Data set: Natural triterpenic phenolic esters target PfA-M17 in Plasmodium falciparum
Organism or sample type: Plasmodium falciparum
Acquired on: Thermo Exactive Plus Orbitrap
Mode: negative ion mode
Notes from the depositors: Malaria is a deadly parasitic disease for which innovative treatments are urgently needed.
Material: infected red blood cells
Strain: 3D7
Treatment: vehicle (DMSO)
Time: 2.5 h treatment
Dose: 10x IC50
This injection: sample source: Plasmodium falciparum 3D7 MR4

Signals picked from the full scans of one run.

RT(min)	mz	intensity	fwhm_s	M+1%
10.28	173.003	9.0e5	8	6
10.30	369.022	4.8e5	7	11
10.34	505.167	5.0e5	6	22
10.38	248.033	1.0e6	2	-
10.39	259.023	3.1e6	6	-
10.42	248.033	4.0e6	5	9
10.42	218.140	2.6e6	25	-
10.42	230.022	5.8e5	6	7
10.46	276.199	3.0e6	34	-
10.46	201.026	2.0e6	4	-
10.46	296.185	1.8e6	33	15
10.46	199.002	1.4e6	5	5
10.46	275.203	7.1e5	33	14
10.49	373.308	4.8e5	45	21
10.61	201.026	1.5e6	10	-
10.62	145.051	1.2e6	7	7
10.68	205.029	5.9e5	7	6
10.68	337.045	5.3e5	6	10
10.69	226.145	2.6e6	36	-
10.71	160.936	6.2e5	44	-
10.72	177.077	1.6e6	7	-
10.76	218.140	2.3e6	12	-
10.76	177.077	2.1e6	2	-
10.80	129.056	5.0e5	27	-
10.83	117.019	2.8e6	2	-
10.86	199.023	1.5e6	2	-
10.86	245.114	1.3e6	6	11
10.89	118.023	3.6e6	3	1
10.90	199.023	3.0e6	3	7
10.90	257.028	2.6e6	4	9
10.95	372.142	4.0e6	5	16
10.96	423.153	8.9e5	6	20
10.99	332.147	1.0e6	5	14
11.03	217.003	3.1e6	35	-
11.08	117.056	6.5e5	29	6
11.12	473.189	5.0e5	14	20
11.18	178.080	5.1e5	31	15
11.25	219.087	8.5e5	5	-
11.26	233.103	4.1e6	9	-
11.31	200.166	2.3e6	24	13
11.31	275.202	1.1e6	40	-
11.32	195.033	3.3e6	3	-
11.32	129.056	1.4e6	8	6
11.35	195.033	3.6e6	4	6
11.36	200.166	2.2e6	5	-
11.39	122.025	3.3e6	6	7
11.43	276.199	4.4e6	39	14
11.43	429.370	7.4e5	26	-
11.46	296.184	1.6e6	41	17
11.48	218.103	1.7e6	4	10
11.48	159.066	1.6e6	8	9
11.48	131.035	1.1e6	13	7
11.48	390.287	7.2e5	51	-
11.52	218.140	2.4e6	36	-
11.52	388.271	1.7e6	33	-
11.53	116.929	6.6e5	72	-
11.54	275.089	1.4e6	6	11
11.55	304.061	8.8e5	7	9
11.55	324.216	5.3e5	26	18
11.59	261.073	3.2e6	2	-
11.61	209.059	2.3e6	14	-
11.65	209.059	2.5e6	2	-
11.66	346.126	3.2e6	6	14
11.66	245.034	1.1e6	31	-
11.66	344.281	5.9e5	58	-
11.67	218.140	2.9e6	9	-
11.67	234.106	1.9e6	17	-
11.67	243.062	6.3e5	6	9
11.70	209.059	2.6e6	5	-
11.70	251.051	9.4e5	27	-
11.71	197.080	4.8e6	21	9
11.71	219.087	1.6e6	53	11
11.71	279.083	8.1e5	21	-
11.74	218.140	3.6e6	4	-
11.75	490.180	8.2e5	6	21
11.77	141.017	4.5e6	4	-
11.77	242.176	1.0e6	56	15
11.78	209.059	2.8e6	7	10
11.78	229.047	1.2e6	6	8
11.78	262.166	1.2e6	42	13
11.79	269.039	7.1e5	6	9
11.80	359.158	8.4e5	6	14
11.82	304.079	1.4e6	6	11
11.85	246.171	3.4e6	16	-
11.86	218.140	4.8e6	7	-
11.86	277.129	7.5e5	41	-
11.88	257.039	1.4e6	8	8
11.88	131.035	1.0e6	16	6
11.88	360.142	8.1e5	6	15
11.89	218.140	4.6e6	2	-
11.89	488.237	3.3e6	7	22
11.89	318.094	1.0e6	9	13
11.89	158.009	7.5e5	6	-
11.90	275.089	2.8e6	6	12
11.90	373.061	1.2e6	7	11
11.90	274.961	1.0e6	7	5
11.90	285.070	7.7e5	9	-
11.90	176.033	6.5e5	6	-
11.92	197.079	2.1e6	2	-
11.92	175.032	7.6e5	6	-
